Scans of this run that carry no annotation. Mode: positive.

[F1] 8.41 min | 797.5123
Mass,abundance
797.5110,999
184.0710,345
495.2542,130
337.1036,114
325.1932,100
407.1989,70
795.4467,68
776.5388,66
496.2525,64
365.1831,61
338.0987,59
497.2614,56
445.3181,53
185.0692,51
367.1155,49
793.4858,49
445.2378,47
343.2122,46

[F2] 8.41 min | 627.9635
Mass,abundance
325.1960,999
175.1280,513
117.0863,376
233.1699,255
625.3958,200
326.2008,188
337.1035,178
447.2997,170
295.2316,157
291.2178,154
173.1120,149
204.1520,144
211.1359,127
413.3728,122
438.3738,122
466.3778,121
338.1063,113
175.0689,112

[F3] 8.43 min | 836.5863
Mass,abundance
819.5557,999
365.1325,717
523.2789,395
495.2513,381
820.5607,303
366.1458,159
547.3533,156
177.1054,146
496.2649,146
337.1037,141
394.2131,137
525.2914,131
277.2150,129
255.0977,123
834.5394,123
393.1894,121
221.1266,114
407.1552,112

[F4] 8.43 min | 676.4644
Mass,abundance
365.1335,999
337.1017,380
366.1343,142
512.4260,91
514.4062,81
163.0727,61
338.1053,53
323.1899,47

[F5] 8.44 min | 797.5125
Mass,abundance
797.5094,999
184.0704,159
337.1055,121
495.2558,96
737.5378,84
411.1548,68
199.1283,63
357.2589,61
383.2731,61
325.1915,60
338.1032,60
794.5960,59
776.5272,58
365.1707,57
652.3466,57
483.3917,55
95.0798,54
324.0866,54

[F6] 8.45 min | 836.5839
Mass,abundance
819.5587,999
497.2810,418
365.1340,354
820.5653,301
523.2933,227
601.3126,221
833.5120,220
833.4752,198
274.2441,147
503.2859,147
821.5469,147
834.5741,140
495.2621,137
603.3147,136
834.5018,136
415.2511,135
124.9961,133
770.4437,133

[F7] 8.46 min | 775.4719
Mass,abundance
184.0690,999
775.4653,753
337.0993,127
149.0590,97
773.4395,97
315.2120,89
773.4808,82
772.4742,80
227.1254,78
329.1425,78
287.1258,76
363.2184,70
337.1809,69
425.1827,67
277.2068,63
366.3012,62
275.1983,59
365.1335,58

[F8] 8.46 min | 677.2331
Mass,abundance
365.1333,999
337.1017,462
366.1353,196
677.2338,177
338.1049,74
514.4088,42
163.0710,42

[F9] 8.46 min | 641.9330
Mass,abundance
325.1962,999
337.1025,913
641.9382,391
338.1029,301
326.1987,248
117.0872,150
313.1952,105
175.1281,100
447.2966,94
157.1192,89
157.0988,84
186.1237,81
233.1690,80
149.0554,78
291.2072,77
331.2064,75
133.0819,73
234.1802,65

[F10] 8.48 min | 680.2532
Mass,abundance
365.1327,999
337.1006,460
366.1379,165
180.9835,46
678.2386,44
338.1077,43

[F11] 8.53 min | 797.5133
Mass,abundance
481.2733,999
797.5177,578
601.3102,297
217.1019,265
482.2763,190
337.1006,165
483.2737,108
602.3137,81
483.3738,69
371.2121,57
484.3780,51
191.1427,47
338.1010,45
120.0833,45
367.1086,45
560.3240,42
167.1003,42
445.3125,42

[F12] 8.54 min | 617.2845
Mass,abundance
617.2865,999
615.4199,343
614.4312,146
411.3561,142
561.2244,132
561.2571,112
255.2055,85
431.1132,81
543.2122,73
275.1709,71
389.1588,69
115.0705,63
276.0566,62
169.0200,61
459.2918,61
163.1455,58
499.3761,58
145.0977,58

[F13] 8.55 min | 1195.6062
Mass,abundance
617.2868,999
618.2863,296
601.3102,196
619.2830,100
602.3138,70

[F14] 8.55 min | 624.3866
Mass,abundance
262.9922,999
180.9855,362
319.0544,232
237.0520,223
449.1976,188
621.4175,171
325.1992,160
393.1353,158
181.9878,152
320.0614,149
481.2599,149
199.0190,148
162.9717,135
411.3616,128
199.0005,123
622.4114,115
622.3213,114
293.1147,107

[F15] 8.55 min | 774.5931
Mass,abundance
184.0721,999
774.5947,93
757.5583,90
177.1129,76
631.4309,73
151.1089,69
337.1005,69
339.2623,69
311.2918,67
482.2739,66
309.2862,66
772.4560,65
177.1369,64
307.2522,64
383.2564,62
201.1614,61
165.0518,59
771.4694,57

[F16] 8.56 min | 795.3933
Mass,abundance
481.2771,999
337.1024,274
482.2807,239
338.1043,92
483.3797,68
483.2781,50
775.5308,49

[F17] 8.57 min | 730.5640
Mass,abundance
184.0699,999
133.0811,380
730.5618,281
177.1117,186
117.0855,183
727.4069,173
149.0552,149
397.2363,138
228.1308,133
221.1392,115
337.1060,110
728.4064,110
267.1508,108
89.0543,104
583.2820,104
227.1273,102
299.2868,102
601.3137,101

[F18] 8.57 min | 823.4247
Mass,abundance
481.2741,999
365.1361,885
184.0694,282
482.2794,279
820.5090,266
819.4991,261
366.1364,201
821.4951,135
483.2824,73
237.1428,55
483.3890,55
309.2777,54
821.6021,50
479.2720,49
589.2672,48
242.2559,46
311.2875,44
483.2533,42

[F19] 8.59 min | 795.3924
Mass,abundance
481.2733,999
337.1021,637
479.2604,357
482.2769,196
338.1082,151
483.3807,104
775.5356,100
483.2792,64
601.3061,57
776.5554,56
480.2506,53
273.2383,45
184.0676,44
635.3771,43
217.0953,42

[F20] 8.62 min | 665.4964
Mass,abundance
365.1360,999
117.0862,651
175.1296,518
233.1725,280
325.1949,256
337.1018,189
366.1323,176
663.4082,172
291.2081,147
326.2046,143
353.0782,141
465.3421,136
484.4306,112
389.2545,102
159.1315,90
503.4645,90
310.2256,86
283.2563,84

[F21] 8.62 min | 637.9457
Mass,abundance
325.1961,999
337.1003,774
115.0707,180
338.1089,148
326.2021,128
561.3568,85
635.3466,77
177.1071,76
387.2290,73
291.2140,71
231.1602,69
636.4391,67
249.1696,67
311.1809,67
323.1508,62
337.2630,62
133.0912,60
138.1041,53

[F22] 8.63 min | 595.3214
Mass,abundance
262.9918,999
180.9855,720
319.0573,210
234.9969,185
198.9964,182
244.9822,142
449.1879,122
99.0032,95
263.9952,94
219.0026,78
375.1216,63
275.0640,52
152.9868,50
216.9887,49
393.1278,48
365.1331,46
155.0628,43
337.0647,43

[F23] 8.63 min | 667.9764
Mass,abundance
365.1321,999
117.0859,783
665.4328,651
283.2600,555
175.1284,537
325.1936,508
233.1702,356
115.0699,297
366.1342,291
291.2119,263
666.4358,209
186.1220,201
337.1029,200
157.0976,168
284.2657,163
157.1193,157
389.2449,146
425.3072,145

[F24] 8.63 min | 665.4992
Mass,abundance
175.1280,999
365.1338,827
117.0854,710
233.1730,590
325.1937,575
291.2157,545
157.1193,247
366.1429,239
186.1190,230
484.4337,186
251.1845,171
483.3702,164
244.1632,150
338.1059,138
663.4431,133
177.1161,131
663.4835,125
349.2549,119

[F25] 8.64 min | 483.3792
Mass,abundance
483.3846,999
481.3574,258
138.0868,177
195.1063,156
236.1273,123
125.0633,97
109.1223,92
141.0478,92
247.1673,88
172.0967,82
181.0811,81
154.0870,76
203.1397,76
219.0968,76
310.3070,76
155.0998,74
126.0862,73
355.2691,72

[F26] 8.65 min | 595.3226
Mass,abundance
180.9866,999
262.9924,487
162.9752,168
99.0036,154
198.9977,154
152.9924,144
283.2595,137
134.9832,110
353.0628,96
234.9967,91
244.9837,90
319.0547,85
89.0562,82
409.1331,80
313.2672,74
145.0813,69
278.9915,67
593.3205,67

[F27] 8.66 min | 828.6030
Mass,abundance
309.2764,999
184.0701,878
310.2759,229
353.3031,164
365.1286,154
185.0683,109
826.6741,104
515.2747,101
89.0542,100
146.9767,83
826.4182,81
177.1043,77
227.1225,74
221.1250,71
186.0731,70
164.9262,65
245.1385,65
825.4215,64

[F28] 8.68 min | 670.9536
Mass,abundance
670.9566,999
365.1317,416
117.0877,335
233.1741,269
563.3737,219
447.2990,189
325.1981,158
389.2483,150
621.4224,139
215.1423,119
505.3429,114
667.9717,99
291.2126,97
668.9773,96
175.1363,93
273.1870,92
157.1042,84
669.4059,84

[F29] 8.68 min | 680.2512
Mass,abundance
365.1331,999
337.1032,354
366.1356,173
338.1030,77

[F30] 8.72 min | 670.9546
Mass,abundance
670.9547,999
117.0863,560
233.1733,550
325.1971,360
365.1369,339
175.1316,277
447.2868,270
366.1334,204
563.3716,195
389.2521,175
448.3001,173
505.3302,159
311.2851,155
669.4130,148
157.1196,143
255.1514,139
291.2149,133
669.3536,129

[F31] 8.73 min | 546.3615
Mass,abundance
251.0522,999
223.0569,544
269.0629,275
177.0510,245
207.0616,189
179.0669,154
325.1255,143
252.0553,135
279.1191,118
241.0678,109
205.0478,108
307.1142,100
195.0620,83
169.0454,61
297.1313,58
381.1884,56
224.0615,50
233.0394,43

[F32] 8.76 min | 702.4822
Mass,abundance
702.4816,999
184.0691,332
365.1360,90
163.0735,89
700.4537,74
551.3089,71
699.4559,52
286.2149,45
135.1108,45
349.0624,38
165.0922,37
339.2922,35
186.1208,35
221.1329,33
563.3900,33
231.0553,32
157.1168,31
395.3606,30

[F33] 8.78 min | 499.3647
Mass,abundance
499.3604,999
497.3526,111
389.2943,33
151.0298,30
147.0489,29
123.0358,29
176.1043,29
95.0798,28
241.0340,28
305.2042,28
191.1807,27
179.0283,26
465.2909,26
275.1535,26
159.1097,25
205.2190,25
159.0745,24
441.3227,23

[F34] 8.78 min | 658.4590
Mass,abundance
658.4575,999
310.2784,121
109.0934,54
643.4518,50
261.1122,42
163.0804,41
626.4417,41
177.1030,39
163.1388,38
595.3106,37
297.0318,37
147.1145,36
157.1206,36
275.0800,36
309.2751,36
290.2749,34
242.1880,34
389.1721,34

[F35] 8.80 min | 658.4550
Mass,abundance
658.4587,999
133.0823,87
310.2786,55
121.0957,43
447.2776,35
165.0865,34
345.1700,30
465.2412,29
173.0554,26
163.1171,26
245.1356,25
365.2162,24
439.3559,24
115.0678,23
623.4321,23
363.2308,22
656.4396,22
151.0091,22

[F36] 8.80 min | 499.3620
Mass,abundance
499.3614,999
497.3588,110
261.1036,63
119.0826,44
397.2877,44
225.0387,41
262.1106,41
195.0902,39
360.3597,34
381.3589,33
121.0949,32
347.0878,31
496.3425,30
93.0655,29
496.3951,29
127.0984,28
180.1014,28
483.2927,27

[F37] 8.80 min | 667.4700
Mass,abundance
665.4365,999
365.1351,671
325.1971,333
115.0721,231
366.1353,231
667.4640,193
175.1300,191
665.3781,157
387.2362,147
117.0846,143
133.0806,103
157.1170,103
326.2005,99
617.3807,96
185.1140,86
233.1794,83
271.1443,81
247.2370,80

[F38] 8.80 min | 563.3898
Mass,abundance
207.1322,999
267.1523,357
251.1253,221
561.4238,195
325.1967,181
215.1228,178
165.0893,162
289.1848,136
247.1647,130
249.1389,126
337.2319,119
269.1378,118
208.1361,112
211.0508,111
209.1411,106
207.0900,103
425.3589,101
309.2737,99

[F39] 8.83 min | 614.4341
Mass,abundance
614.4305,999
317.1660,54
155.1016,34
203.0114,34
425.3484,31
338.1782,27
509.2493,26
309.2762,25
477.3327,25
125.0526,25
337.0956,25
496.4198,25
397.3738,24
183.0263,23
407.3092,23
313.2773,23
177.0779,22
202.9552,22

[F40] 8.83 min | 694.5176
Mass,abundance
309.2786,999
117.0869,599
233.1716,445
175.1278,376
291.2117,296
679.5016,246
310.2840,210
550.4888,199
337.1066,190
447.2932,168
115.0731,161
349.2588,152
184.0778,127
333.2030,116
691.4984,113
157.1199,102
158.1214,101
176.1362,97

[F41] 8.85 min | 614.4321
Mass,abundance
614.4293,999
317.1713,86
397.3587,60
313.2693,55
337.0992,44
311.2841,42
139.0837,41
115.0827,40
396.3623,39
275.1980,37
597.3668,36
299.2508,36
314.2653,35
247.1303,35
319.0531,35
279.1868,35
309.2779,34
612.4152,33

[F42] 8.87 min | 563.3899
Mass,abundance
309.2759,999
207.1321,417
310.2807,209
251.1226,98
208.1372,73
207.0963,72
249.1427,71
267.1567,64
165.0838,58

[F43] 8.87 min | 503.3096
Mass,abundance
503.3083,999
373.1723,926
429.2380,854
243.0383,652
213.1097,375
430.2392,288
175.0957,270
374.1732,249
313.2674,243
186.9720,195
299.0961,189
157.0824,185
271.1035,185
314.2733,184
97.0601,148
317.1073,140
244.0503,133
149.0538,119

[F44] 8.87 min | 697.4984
Mass,abundance
309.2756,999
233.1709,600
175.1297,567
117.0869,370
695.3951,250
157.1231,248
309.2248,237
465.3394,220
291.2155,210
115.0703,187
349.2570,185
679.4582,182
367.2740,181
695.4683,170
505.3319,167
159.1419,165
407.3109,165
273.2011,154

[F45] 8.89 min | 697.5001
Mass,abundance
175.1290,999
233.1710,849
117.0877,717
291.2140,517
423.1318,476
367.0627,324
697.4943,312
695.4106,300
479.1851,258
251.1848,246
315.1233,239
553.2623,228
309.2716,225
695.4539,215
186.1191,200
157.1161,182
349.0521,178
118.0906,167

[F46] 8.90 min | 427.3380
Mass,abundance
427.3350,999
120.0733,176
341.2810,147
95.0894,124
81.0606,118
177.0283,116
123.1121,100
183.0950,97
125.0536,96
107.0855,86
135.1142,85
161.1308,83
148.1178,82
235.2004,82
147.1089,81
217.1604,80
215.1296,79
200.1491,77

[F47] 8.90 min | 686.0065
Mass,abundance
117.0871,999
175.1291,991
233.1738,851
545.3607,450
381.1904,416
337.1020,379
683.4559,375
509.4021,364
649.4620,358
608.4305,341
234.1786,331
215.1596,327
349.0592,318
621.4031,314
505.3323,308
335.0403,306
467.3384,306
684.3488,302

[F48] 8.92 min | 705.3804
Mass,abundance
705.3812,999
365.1335,649
184.0701,506
366.1400,117
369.0782,107
703.4429,104
351.0666,84
575.2532,83
649.3140,69
285.2418,54
337.1059,45
227.1240,44
163.0722,43
185.1942,42
349.0540,38
184.1125,37
325.2012,36
171.1005,36

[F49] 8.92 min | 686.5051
Mass,abundance
175.1315,999
233.1702,584
117.0899,410
337.1066,333
291.2126,295
157.1187,259
349.2542,246
549.4816,241
367.2660,235
505.3351,216
683.4698,216
367.0608,209
483.3631,194
231.1556,191
684.4833,185
389.2531,183
490.2152,173
255.1474,169

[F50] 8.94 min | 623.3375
Mass,abundance
623.3403,999
621.4043,552
357.2625,154
184.0691,118
620.4336,111
567.2691,107
521.2764,94
483.3699,91
620.5280,91
313.2308,88
325.2017,87
522.2682,83
421.2641,80
337.1029,79
279.0631,77
185.0766,75
552.3275,75
309.2162,69

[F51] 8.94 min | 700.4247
Mass,abundance
349.0500,999
367.0624,628
423.1270,465
233.1694,345
369.0761,289
117.0888,246
505.3359,226
563.3761,220
313.1948,209
351.0652,206
350.0600,198
321.0605,189
389.2498,188
621.4150,173
479.1902,168
163.0717,161
337.1000,155
447.3019,154

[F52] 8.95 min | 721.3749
Mass,abundance
721.3774,999
337.1025,508
719.4758,244
297.0348,168
184.0688,161
718.4481,160
719.4315,143
365.1339,137
702.5058,134
665.3076,121
405.2592,112
307.2599,111
717.4495,110
310.1904,106
149.0565,98
385.2311,97
620.3035,89
422.2105,83

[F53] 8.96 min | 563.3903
Mass,abundance
207.1321,999
251.1209,379
207.0987,291
208.1356,276
309.2730,252
267.1551,227
249.1435,151
171.0605,83
563.3918,78
261.1072,72
269.1281,68
124.0420,60
109.0973,54
325.1948,53
249.1094,53
310.2780,46
109.0610,45
338.2340,42

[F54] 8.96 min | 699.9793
Mass,abundance
699.9757,999
233.1699,503
423.1265,469
337.1010,466
389.2466,326
697.5001,326
425.1342,309
447.2880,305
367.0702,297
479.1927,294
369.0869,280
505.3280,280
351.0673,245
291.2118,235
117.0891,224
611.3474,217
563.3799,216
609.3391,213

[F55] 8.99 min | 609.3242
Mass,abundance
327.2262,999
609.3225,999
395.3716,365
553.2543,335
413.3764,265
479.2538,265
328.2289,238
183.1013,154
396.3694,147
507.2558,145
321.1341,117
309.2777,108
508.2473,105
606.4062,101
607.3318,101
480.1820,101
607.4390,96
366.1416,94

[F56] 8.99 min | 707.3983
Mass,abundance
365.1346,999
707.4005,954
705.3792,649
184.0698,526
366.1368,170
149.0576,118
367.1421,88
705.4986,82
705.4509,81
337.1056,78
323.0830,67
705.6442,65
649.3302,64
651.3327,56
353.0798,54
687.4949,50
245.1335,49
239.1536,47

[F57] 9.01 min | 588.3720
Mass,abundance
237.0000,999
255.0101,667
209.0048,488
190.9926,202
238.0032,99
311.0730,96
165.0146,53
256.0164,42

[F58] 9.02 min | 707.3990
Mass,abundance
707.3933,999
365.1333,967
705.3784,682
184.0681,365
366.1392,241
705.4510,180
352.0702,111
337.1080,105
124.9961,69
367.1388,66
329.2491,62
704.4547,58
191.0695,57
149.0553,56
688.4689,54
705.5112,54
125.0921,52
649.3224,52

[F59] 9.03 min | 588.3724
Mass,abundance
237.0001,999
255.0121,739
209.0045,599
190.9939,252
238.0017,149
256.0124,90
210.0068,83
165.0141,68
311.0699,54
585.4288,46

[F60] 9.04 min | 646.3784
Mass,abundance
267.0102,999
365.1338,689
313.0143,447
643.3881,396
644.3969,308
397.1439,220
285.0205,217
249.0018,208
643.4801,167
644.4706,161
268.0144,160
221.0047,142
369.0795,135
332.0372,107
323.0725,106
337.1030,96
165.1240,91
646.3880,81

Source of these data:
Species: Homo sapiens
Acquired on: maXis
Study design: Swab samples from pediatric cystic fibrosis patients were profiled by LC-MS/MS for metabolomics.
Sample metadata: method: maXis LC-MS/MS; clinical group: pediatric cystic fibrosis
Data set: Pediatric CF samples
MassIVE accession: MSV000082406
